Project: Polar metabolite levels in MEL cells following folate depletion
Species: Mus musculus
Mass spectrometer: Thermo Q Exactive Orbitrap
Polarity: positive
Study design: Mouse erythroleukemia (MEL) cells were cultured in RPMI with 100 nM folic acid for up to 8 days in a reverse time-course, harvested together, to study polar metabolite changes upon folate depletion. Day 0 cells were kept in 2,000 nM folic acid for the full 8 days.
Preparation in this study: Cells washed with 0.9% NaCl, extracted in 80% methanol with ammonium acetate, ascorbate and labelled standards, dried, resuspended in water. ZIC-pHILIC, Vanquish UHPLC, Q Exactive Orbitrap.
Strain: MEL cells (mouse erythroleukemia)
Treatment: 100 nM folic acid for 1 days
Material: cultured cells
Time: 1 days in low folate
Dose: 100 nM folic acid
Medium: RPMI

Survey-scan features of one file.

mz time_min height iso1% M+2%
346.062 9.81 4.3e5 - -
382.087 9.81 4.0e5 - -
398.052 9.81 2.3e5 - -
420.071 9.81 2.0e5 - -
448.120 9.81 1.8e5 - -
493.091 9.83 5.7e4 - -
71.073 9.85 3.9e5 - -
148.120 9.85 3.7e5 - -
264.054 9.85 3.0e5 - -
445.071 9.85 2.8e5 - -
477.114 9.85 2.4e5 - -
538.071 9.85 2.4e5 - -
529.112 9.85 2.4e5 - -
494.160 9.85 2.2e5 - -
369.073 9.85 1.6e5 - -
353.096 9.86 2.3e5 - -
545.105 9.86 7.4e4 - -
294.580 9.86 5.8e4 - -
265.111 9.88 8.1e5 - -
333.060 9.88 6.6e5 - -
131.034 9.88 6.0e5 - -
263.049 9.88 4.7e5 - -
500.148 9.90 7.7e4 - -
470.144 9.90 6.3e4 - -
446.068 9.92 8.3e5 - -
170.042 9.92 5.9e5 - -
395.161 9.92 5.4e5 35 -
317.082 9.92 4.5e5 32 8
362.039 9.92 3.1e5 - -
516.125 9.92 2.8e5 - -
378.123 9.92 2.4e5 - -
480.113 9.92 2.3e5 - -
480.653 9.92 2.3e5 - -
405.095 9.92 2.0e5 - -
433.330 9.92 1.6e5 - -
104.071 9.96 5.7e5 - -
264.047 9.96 5.0e5 - -
560.078 9.96 4.7e5 - -
150.067 9.96 4.4e5 - -
115.123 9.96 2.9e5 - -
263.002 9.96 2.5e5 - -
297.588 9.96 2.5e5 - -
428.109 9.96 2.0e5 - -
297.042 9.96 1.9e5 - -
390.102 9.96 1.9e5 - -
535.120 9.96 1.8e5 - -
284.032 9.96 1.4e5 - -
313.143 9.96 1.3e5 - -
290.123 9.96 1.2e5 - -
345.105 9.98 4.4e5 - -
298.039 10.00 6.9e5 - -
263.054 10.00 5.4e5 - -
165.088 10.00 5.1e5 - -
132.065 10.00 2.8e5 - -
281.062 10.00 2.6e5 - -
148.073 10.00 2.4e5 - -
114.091 10.00 2.1e5 - -
90.055 10.00 2.0e5 - -
490.177 10.00 1.9e5 - -
252.144 10.00 1.7e5 - -
355.011 10.00 1.2e5 - -
447.071 10.00 1.2e5 - -
405.197 10.00 1.1e5 19 -
353.120 10.00 1.1e5 - -
347.050 10.00 1.1e5 - -
390.124 10.00 1.1e5 - -
286.068 10.00 1.0e5 - -
536.163 10.00 1.0e5 - -
336.310 10.00 9.9e4 - -
303.129 10.00 9.8e4 - -
390.073 10.00 9.3e4 - -
444.308 10.00 9.0e4 - -
366.024 10.00 8.8e4 - -
423.126 10.00 8.5e4 - -
336.140 10.02 5.7e5 - -
391.018 10.02 1.8e5 7 -
194.066 10.03 3.3e5 - -
174.040 10.03 3.2e5 - -
102.128 10.03 3.0e5 - -
111.092 10.03 2.8e5 - -
89.107 10.03 2.6e5 - -
358.122 10.03 2.4e5 7 -
199.180 10.03 2.3e5 - -
256.012 10.03 2.2e5 - -
162.076 10.03 2.0e5 - -
285.119 10.03 1.9e5 - -
129.018 10.03 1.8e5 - -
381.079 10.03 1.6e5 - -
404.069 10.03 1.4e5 - -
120.102 10.03 1.4e5 - -
309.128 10.03 1.2e5 - -
532.384 10.03 9.9e4 - -
319.044 10.03 9.5e4 - -
262.092 10.03 8.0e4 - -
306.075 10.03 7.8e4 - -
448.362 10.03 7.0e4 - -
365.996 10.03 6.8e4 - -
537.164 10.03 6.7e4 - -
156.077 10.07 6.5e5 - -
360.149 10.07 6.5e5 5 -
346.046 10.07 3.9e5 - -
351.040 10.07 3.7e5 6 -
378.150 10.07 3.5e5 6 -
214.986 10.07 2.9e5 - -
280.102 10.07 2.5e5 5 -
173.021 10.07 2.5e5 - -
274.068 10.07 2.5e5 - -
365.105 10.07 2.3e5 7 -
74.024 10.07 2.3e5 - -
148.079 10.07 2.2e5 - -
279.686 10.07 1.1e5 - -
326.070 10.07 1.1e5 - -
330.148 10.07 1.1e5 - -
313.175 10.07 1.0e5 - -
348.023 10.07 9.3e4 - -
286.113 10.07 9.3e4 - -
460.269 10.07 9.3e4 - -
400.254 10.07 8.5e4 - -
482.197 10.07 7.8e4 - -
370.005 10.07 7.4e4 - -
266.115 10.07 7.3e4 - -
531.136 10.07 6.9e4 - -
290.098 10.07 6.9e4 - -
473.188 10.07 6.5e4 - -
430.229 10.07 6.5e4 - -
292.048 10.07 6.4e4 - -
447.345 10.07 6.4e4 - -
346.109 10.07 6.4e4 - -
322.017 10.07 6.3e4 - -
254.175 10.07 6.3e4 - -
390.113 10.07 6.3e4 - -
286.212 10.07 6.2e4 - -
199.021 10.11 2.8e5 - -
219.097 10.11 2.1e5 - -
302.063 10.11 2.1e5 - -
221.003 10.11 1.8e5 - -
239.148 10.11 1.4e5 - -
120.065 10.11 1.1e5 - -
241.154 10.11 9.9e4 - -
451.022 10.11 7.3e4 - -
438.379 10.11 7.2e4 - -
399.347 10.11 5.7e4 - -
136.062 10.15 4.3e5 - -
340.027 10.15 3.2e5 6 -
271.103 10.15 2.5e5 - -
611.100 10.15 2.3e5 - -
179.048 10.15 1.4e5 - -
209.077 10.15 1.2e5 - -
468.016 10.15 1.2e5 16 -
256.175 10.15 9.3e4 - -
544.118 10.15 9.3e4 - -
358.201 10.15 9.0e4 - -
415.042 10.15 8.2e4 - -
472.000 10.15 7.4e4 - -
276.166 10.15 7.1e4 - -
343.124 10.15 6.7e4 - -
328.223 10.15 6.2e4 - -
523.088 10.15 5.9e4 - -
340.055 10.15 5.7e4 - -
450.005 10.17 2.2e5 29 -
361.051 10.19 7.1e5 13 -
522.136 10.19 7.1e5 22 3
450.019 10.19 4.4e5 - -
249.063 10.19 3.9e5 - -
194.118 10.19 2.9e5 - -
284.053 10.19 2.5e5 - -
399.250 10.19 2.4e5 - -
491.032 10.19 2.2e5 39 6
677.131 10.19 1.9e5 - -
291.130 10.19 1.4e5 - -
249.108 10.19 1.2e5 - -
345.140 10.19 1.1e5 - -
273.119 10.19 1.1e5 - -
90.091 10.19 1.1e5 - -
519.178 10.19 9.7e4 - -
349.074 10.19 9.6e4 - -
330.263 10.19 8.6e4 - -
300.644 10.19 8.2e4 - -
274.201 10.19 5.9e4 - -
310.113 10.21 1.7e5 - -
279.159 10.22 2.5e5 - -
182.165 10.22 1.3e5 - -
229.199 10.22 1.2e5 - -
417.047 10.22 8.7e4 - -
298.069 10.22 7.1e4 - -
377.026 10.22 6.0e4 - -
428.179 10.24 1.7e5 9 -
312.059 10.24 1.1e5 - -
250.092 10.26 3.5e5 - -
258.037 10.26 3.0e5 - -
755.141 10.26 2.2e5 - -
337.040 10.26 2.2e5 - -
255.047 10.26 1.7e5 - -
292.102 10.26 1.7e5 - -
286.103 10.26 1.7e5 7 -
479.130 10.26 1.5e5 10 -
325.043 10.26 1.3e5 - -
946.149 10.26 1.0e5 - -
282.118 10.26 9.0e4 - -
462.111 10.26 7.8e4 - -
227.175 10.26 7.8e4 - -
303.130 10.26 7.7e4 - -
260.087 10.26 7.6e4 - -
252.144 10.26 7.3e4 - -
300.084 10.26 7.0e4 - -
184.158 10.26 6.7e4 - -
664.460 10.26 6.3e4 - -
415.211 10.26 5.9e4 - -
371.326 10.26 5.6e4 - -
625.115 10.30 7.5e5 21 -
138.055 10.30 7.2e5 - -
166.071 10.30 6.6e5 - -
405.009 10.30 4.5e5 14 -
130.159 10.30 3.4e5 - -
144.066 10.30 3.3e5 - -
168.065 10.30 2.2e5 - -
274.092 10.30 2.0e5 5 -
181.083 10.30 1.7e5 - -
572.067 10.30 1.5e5 - -
124.087 10.30 1.5e5 - -
247.048 10.30 1.4e5 - -
112.050 10.30 1.3e5 - -
428.275 10.30 1.2e5 - -
646.042 10.30 1.2e5 - -
172.072 10.30 1.1e5 - -
126.055 10.30 1.1e5 - -
637.135 10.30 1.1e5 - -
653.146 10.30 9.2e4 - -
364.136 10.30 8.6e4 - -
313.175 10.30 8.3e4 - -
230.139 10.30 7.7e4 - -
318.046 10.30 7.1e4 - -
322.017 10.30 7.0e4 - -
332.156 10.30 6.4e4 - -
374.041 10.30 6.3e4 - -
254.175 10.30 6.2e4 - -
394.352 10.30 5.8e4 - -
286.212 10.30 5.6e4 - -
422.036 10.32 5.9e5 10 -
205.082 10.34 2.4e5 - -
256.094 10.34 2.0e5 - -
652.052 10.34 2.0e5 - -
786.599 10.34 1.3e5 - -
184.006 10.34 1.2e5 - -
150.113 10.34 1.0e5 - -
300.201 10.34 7.7e4 - -
356.243 10.34 5.9e4 - -
376.053 10.34 5.8e4 - -
171.005 10.38 5.9e5 - -
149.023 10.38 4.3e5 - -
188.032 10.38 1.5e5 - -
192.987 10.38 1.2e5 - -
393.290 10.38 1.0e5 - -
70.065 10.38 8.0e4 - -
352.321 10.38 7.3e4 - -
409.138 10.40 2.1e5 23 -
191.066 10.42 3.2e5 - -
868.136 10.42 2.1e5 - -
407.096 10.42 1.1e5 - -
708.512 10.42 1.0e5 - -
214.969 10.42 9.8e4 - -
148.056 10.42 9.5e4 - -
242.042 10.42 7.8e4 - -
148.097 10.42 7.8e4 - -
361.135 10.42 7.7e4 - -
434.572 10.42 6.7e4 - -
282.035 10.43 2.5e5 - -
276.119 10.45 4.9e5 10 -
365.113 10.45 1.5e5 - -
263.106 10.45 7.6e4 - -
401.060 10.45 6.5e4 - -
172.097 10.45 5.6e4 - -
258.662 10.47 1.6e5 43 -
568.185 10.49 1.0e5 - -
237.196 10.49 6.3e4 - -
331.076 10.49 6.1e4 - -
387.094 10.49 6.0e4 - -
176.103 10.49 5.7e4 - -
493.108 10.51 6.6e4 13 -
204.134 10.53 1.9e5 - -
222.097 10.53 1.1e5 - -
232.043 10.53 7.8e4 - -
235.056 10.53 6.6e4 - -
492.008 10.55 2.5e5 14 -
298.078 10.55 6.0e4 - -
237.108 10.57 4.5e5 - -
137.046 10.57 2.9e5 - -
263.013 10.57 2.3e5 - -
210.061 10.57 2.2e5 - -
231.026 10.57 2.1e5 - -
245.038 10.57 1.9e5 - -
371.036 10.57 1.8e5 - -
297.084 10.57 1.3e5 - -
278.987 10.57 1.2e5 - -
513.977 10.57 1.2e5 26 -
346.047 10.57 1.2e5 - -
251.041 10.57 1.1e5 - -
347.167 10.57 9.9e4 - -
730.237 10.57 8.2e4 - -
234.145 10.57 8.2e4 - -
475.215 10.57 8.1e4 16 -
174.998 10.57 8.0e4 - -
262.151 10.57 7.7e4 - -
158.081 10.57 7.7e4 - -
156.987 10.57 7.1e4 - -
214.082 10.57 7.0e4 - -
708.254 10.57 6.9e4 - -
248.042 10.57 6.8e4 - -
275.171 10.57 6.8e4 - -
251.034 10.57 6.7e4 - -
143.040 10.57 6.2e4 - -
233.027 10.57 5.6e4 - -
287.001 10.57 5.6e4 - -
271.027 10.59 1.3e5 - -
232.140 10.61 2.9e5 - -
187.071 10.61 2.2e5 - -
235.092 10.61 1.8e5 - -
255.009 10.61 1.7e5 - -
261.155 10.61 1.1e5 - -
141.041 10.61 9.9e4 - -
236.998 10.61 9.4e4 - -
224.018 10.61 9.2e4 - -
142.026 10.61 8.3e4 - -
245.233 10.61 8.2e4 - -
288.253 10.61 6.1e4 - -
214.032 10.61 6.0e4 - -
163.133 10.61 5.7e4 - -
289.162 10.63 8.7e4 - -
409.112 10.65 6.1e5 14 -
190.107 10.65 4.0e5 - -
262.103 10.65 3.9e5 - -
186.062 10.65 2.6e5 - -
273.253 10.65 2.5e5 - -
442.085 10.65 2.5e5 15 -
617.948 10.65 2.0e5 - -
208.044 10.65 1.6e5 - -
595.203 10.65 1.5e5 - -
253.008 10.65 1.1e5 - -
288.119 10.65 9.6e4 - -
332.076 10.65 9.2e4 - -
461.199 10.65 8.0e4 13 -
276.155 10.65 8.0e4 - -
618.324 10.65 7.9e4 - -
230.042 10.65 7.0e4 - -
336.057 10.65 6.6e4 - -
447.208 10.65 6.0e4 - -
171.185 10.65 5.8e4 - -
170.117 10.65 5.8e4 - -
156.150 10.65 5.7e4 - -
335.064 10.65 5.7e4 - -
706.082 10.68 1.3e5 - -
213.016 10.68 1.1e5 - -
248.053 10.68 9.1e4 - -
238.180 10.68 6.3e4 - -
338.076 10.70 4.9e5 10 -
221.077 10.72 4.6e5 - -
431.384 10.72 1.4e5 - -
706.225 10.72 1.4e5 - -
97.028 10.72 1.0e5 - -
216.098 10.72 8.1e4 - -
270.064 10.74 3.8e5 11 -
145.050 10.76 5.9e5 - -
278.063 10.76 3.4e5 - -
253.103 10.76 1.7e5 - -
504.965 10.76 1.5e5 19 18
484.096 10.76 1.4e5 12 -
184.082 10.76 1.2e5 - -
268.103 10.76 1.1e5 - -
127.039 10.76 9.2e4 - -
99.044 10.76 8.4e4 - -
263.053 10.76 7.2e4 - -
305.001 10.76 6.5e4 - -
247.047 10.76 5.9e4 - -
543.049 10.76 5.6e4 - -
500.023 10.78 2.1e5 7 -
298.992 10.78 8.2e4 - -
306.094 10.80 3.9e5 9 -
248.087 10.80 1.8e5 - -
203.007 10.80 1.6e5 - -
706.368 10.80 9.9e4 - -
402.977 10.80 7.8e4 - -
217.191 10.80 6.6e4 - -
125.000 10.80 5.5e4 - -
482.997 10.82 9.7e4 - -
109.028 10.84 2.6e5 - -
142.948 10.84 2.3e5 - -
176.961 10.84 2.2e5 - -
207.005 10.84 1.8e5 - -
357.055 10.86 2.8e5 9 -
260.197 10.88 2.9e5 - -
171.005 10.88 2.7e5 - -
223.075 10.88 1.7e5 - -
854.121 10.88 1.6e5 - -
380.131 10.88 1.3e5 - -
388.030 10.89 9.2e4 - -
257.053 10.89 7.4e4 - -
318.129 10.91 4.1e5 12 -
210.076 10.91 1.7e5 - -
243.134 10.91 1.3e5 - -
336.140 10.91 1.2e5 - -
